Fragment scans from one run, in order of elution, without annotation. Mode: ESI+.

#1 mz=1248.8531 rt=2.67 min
mass/charge;Abundance
840.5671;15.7
839.5633;23.3
819.5881;17.7
818.5804;20.5
449.2872;21.7
432.2790;34.8
431.2755;100.0
427.3255;29.1
426.3194;24.6
375.2798;18.0
374.2755;64.8
373.2727;90.4
356.2651;11.5
355.2631;15.5

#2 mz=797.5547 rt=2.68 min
mass/charge;Abundance
389.2672;22.5
374.2756;21.4
373.2726;100.0
372.2649;7.7
371.2587;15.7
357.2769;11.8
356.2657;21.5
355.2621;94.5
353.2475;18.6
337.2517;10.0
247.1675;7.8
245.1548;5.9
207.1373;6.1
161.1325;6.5

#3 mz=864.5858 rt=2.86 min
mass/charge;Abundance
595.3519;3.5
594.3249;2.6
593.3356;5.3
471.3048;2.5
469.2487;5.6
468.2479;12.2
373.2702;2.6
343.1689;4.6
305.1797;4.7
304.1735;13.5
303.1696;100.0
254.2491;3.3
181.1060;4.3
180.1009;41.2

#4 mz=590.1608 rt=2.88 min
mass/charge;Abundance
590.1635;25.0
573.3374;4.0
531.1483;14.6
468.2475;10.5
344.1723;8.0
343.1654;22.8
303.1697;43.5
255.2534;3.2
189.0324;6.9
181.1041;4.8
180.1016;100.0
164.0711;4.6
124.0762;10.3
120.0800;3.7

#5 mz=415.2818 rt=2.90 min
mass/charge;Abundance
415.2804;100.0
397.2686;26.9
395.2981;17.0
213.1641;17.2
201.1612;16.8
175.1469;26.7
173.1348;21.4
147.1155;26.9
135.1182;20.6
133.1005;17.4
123.1163;18.3
119.0843;16.0
105.0692;16.0
95.0754;21.9

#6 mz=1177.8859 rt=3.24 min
mass/charge;Abundance
787.5957;1.3
786.5947;5.2
785.5920;11.0
767.5796;1.8
393.2990;1.6
376.2916;3.5
375.2892;16.1
359.2849;2.8
358.2823;27.0
357.2797;100.0
357.2418;3.2
340.2712;1.3
339.2680;6.1
195.1378;1.1

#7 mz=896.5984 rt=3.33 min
mass/charge;Abundance
506.3117;7.5
505.3073;38.4
504.3708;7.7
504.3058;100.0
503.3696;21.4
503.2478;2.6
447.2293;3.7
446.2363;8.5
445.2317;44.0
415.2870;2.9
357.2747;2.7
303.1732;2.6
184.0722;3.2
104.1049;26.0

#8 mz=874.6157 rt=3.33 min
mass/charge;Abundance
485.3008;2.9
484.3312;5.5
483.3276;20.0
482.3233;100.0
478.2917;2.4
464.3149;6.9
313.2722;2.7
299.2538;3.7
282.2769;8.3
258.1058;3.1
185.0724;2.4
184.0723;48.4
105.1115;2.8
104.1058;27.6

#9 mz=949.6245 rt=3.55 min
mass/charge;Abundance
519.3278;1.3
518.3243;3.8
498.3431;4.5
497.3426;25.2
496.3404;100.0
479.3365;1.8
478.3271;6.8
459.2455;1.2
313.2719;1.5
258.1115;1.9
185.0756;3.3
184.0733;44.6
104.1060;20.0

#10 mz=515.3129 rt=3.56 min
mass/charge;Abundance
485.7780;2.0
478.3303;5.2
460.2513;13.1
459.2471;100.0
415.2235;4.0
314.2730;3.0
313.2730;32.9
216.9782;2.5
184.0734;3.6
164.9916;2.4
146.9815;29.0
105.1117;2.4
104.1060;38.1
86.0948;4.7

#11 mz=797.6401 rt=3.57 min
mass/charge;Abundance
538.5197;5.5
518.3115;3.0
498.3446;4.3
497.3401;33.5
497.2899;2.5
496.3392;100.0
496.2469;2.0
479.3297;3.7
478.3267;11.2
258.1063;2.5
186.0789;2.0
185.0766;7.0
184.0726;67.8
104.1063;20.5

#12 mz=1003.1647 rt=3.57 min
mass/charge;Abundance
992.6727;6.8
991.6667;13.0
519.3224;23.0
518.3207;59.6
510.3582;6.8
508.3413;10.1
498.3466;5.0
497.3430;28.3
496.3404;100.0
460.2526;6.8
459.2466;22.7
184.0723;39.5
105.1080;5.3
104.1065;33.6

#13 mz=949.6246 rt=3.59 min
mass/charge;Abundance
519.3203;1.5
518.3214;6.7
498.3460;5.6
497.3431;24.4
497.2396;1.7
496.3388;100.0
496.2288;1.9
479.3326;4.1
478.3283;5.4
459.2471;2.5
313.2756;2.5
184.0728;35.5
105.1106;1.5
104.1060;23.3

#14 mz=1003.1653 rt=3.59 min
mass/charge;Abundance
993.6770;4.1
992.6777;8.1
991.6710;17.4
519.3225;22.0
518.3210;79.0
510.3536;4.6
498.3446;6.3
497.3399;28.9
496.3395;100.0
478.3276;6.3
460.2495;11.3
459.2476;22.1
184.0729;40.3
104.1065;39.4

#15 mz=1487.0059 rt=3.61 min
mass/charge;Abundance
1487.0079;1.2
994.6805;1.6
993.6785;9.6
992.6758;25.8
991.6714;50.6
599.4363;3.3
510.3533;1.6
498.3448;4.3
497.3424;27.2
496.3403;100.0
478.3300;4.1
184.0730;8.8
104.1059;6.9

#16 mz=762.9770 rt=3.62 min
mass/charge;Abundance
762.9800;14.5
518.3217;21.1
516.3165;7.6
515.8127;11.1
515.3087;17.8
496.3384;10.8
486.2697;5.8
478.3287;14.2
460.2496;9.6
459.2494;30.2
313.2743;9.3
184.0729;63.7
105.1094;6.8
104.1067;100.0

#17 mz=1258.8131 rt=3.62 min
mass/charge;Abundance
1014.6541;23.4
1013.6567;25.8
1012.1456;11.7
1011.6462;14.3
1011.1518;23.0
1010.6465;25.4
762.9785;12.2
519.3221;22.1
518.3201;94.7
510.3500;17.9
496.3384;24.0
459.2451;23.3
184.0729;24.8
104.1061;100.0

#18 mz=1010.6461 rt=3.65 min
mass/charge;Abundance
1010.6506;3.2
762.9758;1.8
519.3251;20.0
518.3214;100.0
510.3539;2.9
497.3409;2.0
496.3414;5.0
460.2510;7.9
459.2485;41.1
184.0728;5.2
146.9811;1.9
105.1081;2.4
104.1062;35.7
86.0967;1.8

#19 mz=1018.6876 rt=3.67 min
mass/charge;Abundance
1018.6901;9.5
523.3569;13.8
522.3545;42.6
520.3270;4.4
519.3237;10.6
518.3210;12.0
497.3420;20.5
496.3390;62.1
478.3286;4.5
460.2531;4.7
459.2473;8.0
185.0761;7.6
184.0734;100.0
104.1063;21.6

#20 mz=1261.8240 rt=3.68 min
mass/charge;Abundance
1258.8137;6.6
1014.6523;16.8
1013.6535;25.5
1011.1496;9.4
520.3322;11.2
519.3260;37.9
518.3212;100.0
510.3557;9.0
497.3427;6.5
496.3397;22.8
460.2543;7.4
459.2476;26.0
184.0737;9.7
104.1064;38.4

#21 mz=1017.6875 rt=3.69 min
mass/charge;Abundance
1017.6880;15.5
523.3593;13.8
522.3547;49.5
520.3257;4.2
519.3240;14.3
518.3209;31.9
498.3436;4.5
497.3433;18.2
496.3389;69.8
460.2507;7.3
459.2483;14.7
185.0753;6.1
184.0731;100.0
104.1064;23.4

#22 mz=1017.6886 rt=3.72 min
mass/charge;Abundance
1017.6848;19.1
523.3558;22.7
522.3539;68.5
520.3238;7.4
519.3208;21.6
518.3206;45.8
497.3409;25.6
496.3394;84.7
478.3272;5.7
460.2522;5.8
459.2468;26.6
185.0764;6.1
184.0733;100.0
104.1062;41.3

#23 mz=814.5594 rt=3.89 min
mass/charge;Abundance
554.5050;8.3
553.5390;17.8
553.4504;8.3
552.5318;27.6
545.3393;29.2
544.3350;100.0
518.3245;14.0
510.3560;8.8
486.2665;22.1
485.2620;69.9
184.0732;72.6
146.9814;7.9
105.1101;8.8
104.1056;46.8

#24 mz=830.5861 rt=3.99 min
mass/charge;Abundance
534.3458;13.2
533.3360;30.7
532.3348;100.0
530.3524;13.3
529.3333;5.7
475.2756;5.2
474.2642;21.4
473.2626;88.4
235.1596;5.5
234.1508;7.9
184.0728;16.5
146.9819;6.0
105.1142;6.0
104.1058;51.0

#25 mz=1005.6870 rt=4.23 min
mass/charge;Abundance
546.3539;4.5
526.3769;6.4
525.3729;26.4
524.3700;100.0
507.3593;1.3
506.3574;6.3
487.2791;1.6
464.3128;1.1
341.3040;1.9
185.0767;1.4
184.0731;34.2
105.1063;1.3
104.1065;12.0

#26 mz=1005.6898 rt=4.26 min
mass/charge;Abundance
546.3509;4.4
526.3784;4.7
525.3731;27.4
524.3701;100.0
507.3600;2.3
506.3592;5.6
487.2800;1.2
341.3034;1.2
185.0765;1.8
184.0731;33.2
105.1107;1.1
104.1063;13.0

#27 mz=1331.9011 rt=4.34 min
mass/charge;Abundance
1071.7201;6.3
1070.7191;27.6
1069.7158;37.6
548.3601;6.8
547.3555;37.9
546.3524;100.0
538.3844;6.2
525.3757;4.1
524.3685;15.7
488.2806;6.4
487.2790;26.5
184.0726;10.5
105.1091;5.3
104.1057;47.1

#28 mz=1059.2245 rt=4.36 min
mass/charge;Abundance
1048.7345;7.5
1047.7366;17.4
548.3593;5.4
547.3586;32.9
546.3527;95.2
536.3637;5.5
526.3788;5.9
525.3724;35.2
524.3701;100.0
506.3566;5.5
488.2841;10.8
487.2813;35.7
184.0728;43.2
104.1067;55.2

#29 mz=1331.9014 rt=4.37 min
mass/charge;Abundance
1071.7225;7.6
1070.7194;18.6
1069.7202;26.1
1069.5656;5.5
548.3591;9.1
547.3567;33.6
546.3510;100.0
538.3888;4.3
525.3777;5.1
524.3705;7.6
488.2823;5.4
487.2789;21.9
184.0748;6.8
104.1066;32.0

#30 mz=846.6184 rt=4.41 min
mass/charge;Abundance
548.3577;4.6
547.3552;23.2
546.3525;100.0
489.2829;2.0
488.2825;11.9
487.2796;52.6
341.3044;1.3
146.9816;2.3
105.1087;1.3
104.1064;23.8

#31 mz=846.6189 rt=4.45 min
mass/charge;Abundance
548.3563;4.0
547.3544;26.7
546.3525;100.0
489.2859;2.9
488.2830;15.0
487.2791;66.1
341.3032;2.3
146.9812;2.5
105.1099;1.7
104.1059;29.1
86.0964;1.4

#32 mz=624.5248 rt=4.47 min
mass/charge;Abundance
622.0288;100.0
558.0152;5.5
541.0089;2.8
540.0045;13.1
477.9883;6.9
475.9923;3.0
455.9855;3.1
415.9705;2.7
413.9781;2.7
393.9683;4.0
331.9534;2.0
325.2625;3.7
324.2584;21.9
323.2548;80.9

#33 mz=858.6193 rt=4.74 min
mass/charge;Abundance
561.3702;41.9
560.3657;100.0
560.3004;14.2
558.4921;9.6
502.3036;10.7
501.2947;86.2
321.2376;9.9
184.0660;11.9
164.9840;10.1
146.9821;11.9
142.0250;9.0
105.1116;9.4
104.1050;65.9
86.0976;9.6

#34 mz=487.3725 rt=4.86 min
mass/charge;Abundance
487.3719;100.0
485.3533;12.2
485.2900;4.7
484.3975;5.2
339.2946;4.7
282.2157;4.7
239.0972;4.8
223.0916;4.8
197.0775;12.2
195.0061;4.4
144.0685;4.6
137.0500;5.9
134.0891;4.4
116.0527;4.7

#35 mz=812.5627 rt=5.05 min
mass/charge;Abundance
810.6063;6.8
751.5254;5.7
554.5471;12.0
553.5358;43.0
553.4042;4.7
552.5348;100.0
535.5269;4.9
534.5215;6.7
326.3011;15.0
284.2945;6.4
266.2817;4.3
185.0771;10.0
184.0732;97.4
146.9799;16.3

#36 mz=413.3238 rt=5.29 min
mass/charge;Abundance
413.3234;100.0
411.3545;8.4
331.1568;7.0
288.2728;6.6
252.2775;8.4
239.1157;6.6
191.0966;8.4
189.1615;6.8
185.1263;7.0
155.0104;6.8
121.1051;8.2
116.0635;7.6
105.0735;7.0
104.0554;14.2

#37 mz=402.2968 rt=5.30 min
mass/charge;Abundance
257.2247;11.3
166.0833;11.3
161.1315;9.5
150.1427;8.4
147.1214;13.9
139.0435;8.0
135.1195;10.4
135.0247;8.2
131.0489;11.9
121.0822;16.5
120.0812;100.0
119.0886;11.5
109.0957;17.7
103.0513;8.4

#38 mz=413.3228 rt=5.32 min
mass/charge;Abundance
413.3212;100.0
411.3540;5.6
394.2576;4.5
366.3711;4.5
366.2910;4.2
200.9743;4.2
150.0608;4.3
138.0917;5.2
133.1086;4.9
130.0659;5.0
123.1053;4.7
117.0663;4.0
109.0688;4.9
80.0501;5.6

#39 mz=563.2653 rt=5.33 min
mass/charge;Abundance
563.2646;100.0
505.2580;2.8
504.2498;8.9
504.2063;3.2
501.3217;2.8
501.2927;3.0
490.2371;2.8
327.1622;3.2
309.1436;2.5
265.2679;3.1
264.2684;11.1
252.2736;2.9
184.0726;4.2
104.1086;3.5

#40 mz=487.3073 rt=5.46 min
mass/charge;Abundance
485.3591;100.0
484.4116;9.2
484.3521;17.2
322.2807;14.2
321.2759;14.4
231.0886;8.0
205.0573;9.5
197.0818;30.5
195.0992;8.2
187.0683;8.0
165.0883;12.0
162.1367;8.0
145.1030;8.8
135.1219;8.8

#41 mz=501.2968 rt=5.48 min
mass/charge;Abundance
501.2964;100.0
499.3392;3.2
499.2905;1.6
483.3527;2.4
481.3142;2.3
326.2755;1.5
251.1244;1.5
208.0438;3.0
203.1086;1.5
181.0844;1.5
165.0915;2.0
163.1475;1.5
135.1173;1.7
109.1042;2.3

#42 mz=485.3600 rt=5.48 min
mass/charge;Abundance
485.3588;100.0
483.3797;1.6
323.2801;2.1
322.2795;4.3
321.2739;14.8
237.1131;1.3
219.1060;1.0
197.0813;2.9
187.0721;3.6
167.0949;1.3
166.0918;1.9
165.0898;1.2
104.1061;1.0
87.0325;1.2

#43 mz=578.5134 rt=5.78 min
mass/charge;Abundance
578.5118;100.0
576.4921;19.0
576.4391;8.1
576.3224;8.6
516.2255;7.8
511.0309;8.3
259.2518;8.1
219.1549;8.1
199.0367;7.8
197.0805;7.8
185.0736;7.6
184.0467;8.6
174.0920;8.1
104.1102;7.6

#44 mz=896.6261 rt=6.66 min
mass/charge;Abundance
574.5203;8.2
573.5276;19.0
572.5226;69.4
572.4228;7.6
556.5109;7.6
555.5151;40.0
554.5135;100.0
536.5049;13.9
300.2887;18.8
283.2806;8.1
282.2799;40.8
272.2555;9.4
265.2610;12.2
264.2668;12.5

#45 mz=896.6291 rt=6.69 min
mass/charge;Abundance
573.5270;29.1
572.5244;46.7
556.5160;9.0
555.5185;33.5
554.5146;100.0
537.5070;8.6
536.5024;19.1
314.2697;9.6
300.2890;21.9
283.2816;9.6
282.2785;36.2
272.2570;13.1
265.2512;6.5
264.2663;10.7

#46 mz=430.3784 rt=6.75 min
mass/charge;Abundance
430.3793;11.5
206.1259;2.8
205.1212;10.8
191.1065;8.0
177.0912;6.4
176.0837;2.5
175.1092;2.8
166.0940;13.9
165.0906;100.0
164.0828;25.0
163.1082;2.4
137.0976;6.5
136.0875;10.8
119.0833;3.0

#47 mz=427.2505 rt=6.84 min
mass/charge;Abundance
427.2498;23.6
247.0123;42.5
233.9939;14.5
232.9969;29.5
231.0169;14.2
228.9999;26.4
213.0076;14.6
197.0108;15.8
191.1055;15.9
166.0913;14.3
165.0904;100.0
164.9834;14.9
164.0830;28.5
149.0967;13.7

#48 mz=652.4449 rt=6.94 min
mass/charge;Abundance
437.2994;5.8
436.3016;17.7
435.2989;100.0
298.2124;4.3
266.2832;4.6
265.2694;5.2
219.1558;15.2
218.1533;97.8
184.0724;4.8
178.1231;4.8
177.0569;4.8
162.0949;3.7
97.1023;4.3
95.0897;4.1

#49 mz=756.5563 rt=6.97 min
mass/charge;Abundance
756.5571;67.4
754.5631;4.2
713.3856;3.3
712.3767;6.9
573.5273;2.9
527.2877;2.9
476.2298;2.9
432.2477;3.4
339.2908;3.6
184.2062;2.8
184.0727;100.0
175.1314;5.3
146.9819;5.7
124.9985;4.3

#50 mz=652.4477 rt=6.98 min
mass/charge;Abundance
649.4413;4.9
592.5167;5.3
437.3064;5.4
436.3032;21.9
435.2988;71.4
354.3728;4.5
282.2767;5.2
264.2668;5.9
219.1567;14.7
218.1545;100.0
214.0915;4.3
184.0750;9.2
177.0542;6.0
139.1139;4.8

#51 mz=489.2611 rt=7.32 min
mass/charge;Abundance
489.2638;100.0
463.2396;9.9
461.2787;9.9
460.2396;11.5
446.2483;19.0
435.2467;11.0
433.2247;10.4
236.2329;16.0
208.0999;9.1
207.1022;13.9
207.0717;10.4
165.0901;22.5
149.0905;12.0
125.0374;8.8

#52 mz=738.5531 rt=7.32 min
mass/charge;Abundance
738.5443;100.0
681.9250;6.1
622.4101;6.8
593.0264;6.4
560.4194;6.1
529.9713;6.3
400.2711;7.1
365.3278;7.1
308.2751;9.6
271.2054;7.4
233.1753;8.9
137.0548;8.0
115.0681;6.4
98.0683;6.4

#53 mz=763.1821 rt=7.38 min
mass/charge;Abundance
491.0591;9.4
489.0526;10.6
419.9945;17.5
418.9892;13.0
415.0335;14.0
360.0338;9.6
355.0654;13.0
299.0604;18.5
225.0395;9.8
223.0641;11.2
185.0754;12.0
184.0751;100.0
167.0549;11.4
124.9986;12.6

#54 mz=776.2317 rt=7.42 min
mass/charge;Abundance
429.0856;18.3
373.0800;23.3
371.0995;33.3
359.0263;39.8
357.0666;17.0
356.0709;42.6
355.0697;100.0
303.0177;19.4
300.0637;16.2
299.0605;76.0
285.0100;31.2
281.0507;17.7
225.0421;16.4
223.0632;40.1

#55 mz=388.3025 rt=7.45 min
mass/charge;Abundance
386.2957;4.4
354.3271;6.4
279.2165;4.4
245.2252;4.7
207.1874;4.4
174.1312;4.6
147.0632;5.8
129.0516;10.5
111.0426;7.5
107.0698;13.9
106.0646;100.0
101.0580;5.3
79.0520;4.4
50.0648;4.7

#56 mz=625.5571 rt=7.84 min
mass/charge;Abundance
623.0308;95.9
622.0278;100.0
540.0134;15.9
415.9704;12.3
393.9597;9.3
351.9583;12.8
315.2859;10.8
314.2854;16.6
309.9497;12.3
302.2882;9.3
296.2596;12.3
266.2869;15.6
264.2732;10.6
125.9900;9.8

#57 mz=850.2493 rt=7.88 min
mass/charge;Abundance
429.0874;22.9
373.0827;22.3
371.1006;45.7
359.0288;41.5
357.0643;23.1
356.0675;42.7
355.0697;100.0
303.0172;17.2
300.0616;25.0
299.0597;50.5
297.0839;20.2
285.0098;35.5
223.0657;30.6
167.0561;17.6

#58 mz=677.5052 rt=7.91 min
mass/charge;Abundance
677.5105;100.0
663.4569;20.3
608.4904;12.2
607.3906;31.5
591.4804;25.4
590.4667;17.0
551.3257;15.0
495.2645;37.8
436.2811;12.2
383.1325;12.4
348.2575;12.9
264.2630;12.7
185.0857;11.4
184.0719;57.6

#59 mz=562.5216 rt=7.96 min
mass/charge;Abundance
559.5224;4.0
559.4660;4.6
526.4941;4.6
341.0358;4.4
283.2921;4.8
282.2812;22.8
266.2776;4.2
265.2721;16.7
264.2691;100.0
262.2513;6.1
252.2669;16.9
121.1052;4.3
82.0635;3.8
79.0591;4.7

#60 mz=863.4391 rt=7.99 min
mass/charge;Abundance
863.4391;100.0
855.4457;6.9
446.2712;7.1
430.2498;7.1
429.2509;14.3
429.2148;7.3
428.2455;10.3
428.1799;6.5
392.0155;7.3
286.2447;6.5
120.0878;7.3
117.0871;6.5
109.0274;7.1
99.0447;7.1

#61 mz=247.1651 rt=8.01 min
mass/charge;Abundance
202.1327;3.9
190.1185;4.9
189.1113;9.4
165.1104;9.5
150.1421;3.7
148.0864;38.2
130.0836;3.7
125.1281;3.6
125.0893;11.0
124.0851;100.0
108.0579;3.7
107.0578;6.5
83.0583;3.7
80.0515;4.2

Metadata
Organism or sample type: Mus musculus
Acquired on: impact
Genotype: ApoE knockout
Material: feces
Dataset: ApoE-Knockout Mice Hypoxia Antibiotics
